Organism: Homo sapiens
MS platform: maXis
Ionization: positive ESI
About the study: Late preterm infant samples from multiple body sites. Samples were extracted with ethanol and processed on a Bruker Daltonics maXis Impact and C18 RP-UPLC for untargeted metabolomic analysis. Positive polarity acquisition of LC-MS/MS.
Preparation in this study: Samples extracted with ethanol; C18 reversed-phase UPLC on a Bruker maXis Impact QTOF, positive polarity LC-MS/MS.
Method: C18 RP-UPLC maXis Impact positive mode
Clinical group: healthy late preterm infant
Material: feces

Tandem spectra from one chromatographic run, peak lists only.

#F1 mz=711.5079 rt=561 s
main peaks [>25%] | 87.045, 115.075, 117.091, 365.136, 366.140, 709.414
other peaks [<25%] | 108.085, 137.107, 157.122, 166.129, 175.134, 233.175, 447.296, 708.401

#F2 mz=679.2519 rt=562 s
main peaks [>25%] | 337.104, 365.135
other peaks [<25%] | 338.108, 366.138, 367.140, 677.465

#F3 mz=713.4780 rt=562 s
main peaks [>25%] | 713.474
other peaks [<25%] | 87.045, 99.080, 108.086, 115.074, 117.091, 157.122, 175.134, 233.173, 389.252, 447.289, 505.334, 563.379, 621.418

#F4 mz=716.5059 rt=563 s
main peaks [>25%] | 713.475, 713.977, 714.478
other peaks [<25%] | 115.075, 117.091, 175.133, 389.251, 438.287, 447.290, 467.308, 505.332, 690.471, 690.976, 714.980

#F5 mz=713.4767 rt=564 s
main peaks [>25%] | 713.476
other peaks [<25%] | 87.044, 108.086, 117.090, 137.107, 157.122, 175.133, 389.250, 447.293, 505.335, 563.377, 621.416, 679.458, 690.480

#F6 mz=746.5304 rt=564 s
main peaks [>25%] | 115.075, 117.091, 157.106, 157.122, 175.132, 233.175, 331.208, 389.251, 447.292, 505.333, 563.379, 621.418, 679.460, 737.504

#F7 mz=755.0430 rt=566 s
main peaks [>25%] | 117.091, 157.103, 157.122, 175.133, 186.124, 215.145, 233.174, 389.250, 447.294, 505.335, 563.377, 621.418, 679.461, 737.502

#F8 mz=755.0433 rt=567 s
main peaks [>25%] | 117.091, 157.104, 175.132, 186.124, 215.145, 233.174, 331.208, 389.250, 447.292, 505.332, 563.376, 621.419, 679.460, 737.503

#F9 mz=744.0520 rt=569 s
main peaks [>25%] | 115.075, 117.091, 157.122, 175.132, 233.174, 389.249, 445.276, 447.291, 505.335, 563.376, 621.417, 679.462, 737.503, 742.499

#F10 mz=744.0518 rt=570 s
main peaks [>25%] | 115.075, 117.091, 175.133, 233.175, 387.234, 389.250, 445.275, 447.292, 505.333, 563.378, 621.420, 679.459, 737.504, 742.499

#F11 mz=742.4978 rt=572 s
main peaks [>25%] | 742.497
other peaks [<25%] | 87.044, 115.075, 117.091, 157.122, 175.133, 233.175, 387.234, 445.279, 447.292, 505.339, 563.376, 621.423, 679.464

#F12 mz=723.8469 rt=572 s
main peaks [>25%] | 87.044, 117.089, 175.134, 233.174, 389.253, 409.268, 447.296, 467.311, 505.332, 621.419, 679.458, 720.486, 720.986, 721.489

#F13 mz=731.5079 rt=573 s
main peaks [>25%] | 87.045, 117.091, 157.120, 175.132, 203.127, 417.244
other peaks [<25%] | 99.082, 108.087, 115.075, 261.169, 359.204, 475.288, 533.327, 591.372

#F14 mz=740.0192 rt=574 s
main peaks [>25%] | 87.045, 115.075, 117.091, 157.122, 175.133, 200.121, 447.290, 475.291, 505.331, 563.376, 679.460, 719.489, 719.994, 737.508

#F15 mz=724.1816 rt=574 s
main peaks [>25%] | 87.045, 117.090, 157.121, 175.134, 233.175, 389.249, 409.266, 438.290, 438.789, 447.292, 496.329, 505.333, 679.458, 720.991

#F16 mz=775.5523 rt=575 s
main peaks [>25%] | 115.076, 117.091, 157.104, 157.121, 175.133, 233.174, 331.210, 389.250, 447.293, 505.334, 563.377, 621.418, 679.465, 737.503

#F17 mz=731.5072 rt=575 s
main peaks [>25%] | 87.045, 99.081, 115.076, 117.091, 157.121, 175.133, 203.127, 341.194, 417.244, 475.287
other peaks [<25%] | 319.215, 359.201, 563.379, 621.424

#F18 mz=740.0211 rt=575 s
main peaks [>25%] | 87.045, 115.077, 117.091, 175.133, 200.122, 389.255, 447.295, 475.287, 505.335, 563.373, 564.379, 621.413, 719.487, 737.501

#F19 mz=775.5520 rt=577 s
main peaks [>25%] | 115.075, 117.091, 157.103, 157.122, 175.133, 186.124, 233.174, 389.251, 447.292, 505.336, 563.377, 621.419, 679.462, 737.502

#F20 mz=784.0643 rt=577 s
main peaks [>25%] | 117.091, 157.104, 157.122, 175.133, 186.123, 233.174, 389.252, 447.292, 505.334, 563.375, 621.421, 679.461, 680.466, 737.505

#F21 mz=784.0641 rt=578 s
main peaks [>25%] | 117.091, 157.104, 157.121, 175.133, 186.124, 233.175, 331.210, 389.251, 447.293, 505.336, 563.376, 621.421, 679.461, 737.503

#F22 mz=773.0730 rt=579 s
main peaks [>25%] | 99.081, 115.075, 117.091, 157.122, 175.132, 186.123, 233.175, 389.252, 447.292, 505.334, 563.376, 621.420, 679.460, 737.504

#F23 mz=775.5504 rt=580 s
main peaks [>25%] | 115.075, 117.091, 157.104, 157.121, 175.133, 186.124, 233.175, 389.250, 447.292, 505.334, 563.376, 621.419, 679.460, 737.502

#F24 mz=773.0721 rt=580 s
main peaks [>25%] | 99.080, 115.075, 117.091, 157.122, 175.133, 233.175, 389.251, 447.292, 505.334, 563.377, 621.419, 679.461, 737.502, 771.518

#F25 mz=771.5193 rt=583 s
main peaks [>25%] | 771.518
other peaks [<25%] | 87.044, 115.075, 117.091, 175.132, 233.174, 389.251, 445.278, 447.291, 505.334, 563.378, 621.423, 679.459, 737.500

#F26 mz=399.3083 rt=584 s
main peaks [>25%] | 399.308
other peaks [<25%] | 133.974, 163.075, 396.454, 397.300, 397.457

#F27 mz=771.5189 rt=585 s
main peaks [>25%] | 771.518
other peaks [<25%] | 87.044, 99.081, 115.075, 117.091, 157.121, 175.132, 389.251, 447.291, 505.336, 563.379, 621.419, 679.456, 737.498

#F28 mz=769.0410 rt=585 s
main peaks [>25%] | 87.044, 99.082, 115.074, 117.091, 157.121, 175.134, 200.120, 203.125, 233.175, 337.106, 417.249, 475.288, 563.372, 737.510

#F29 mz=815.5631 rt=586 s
main peaks [>25%] | 815.564
other peaks [<25%] | 117.091, 157.103, 175.131, 186.126, 215.142, 389.248, 447.293, 505.335, 563.376, 621.417, 679.463, 737.502, 795.550

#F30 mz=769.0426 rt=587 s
main peaks [>25%] | 87.043, 115.076, 117.091, 157.124, 175.135, 203.129, 337.106, 417.248, 447.294, 475.287, 563.371, 621.422, 737.495, 748.513
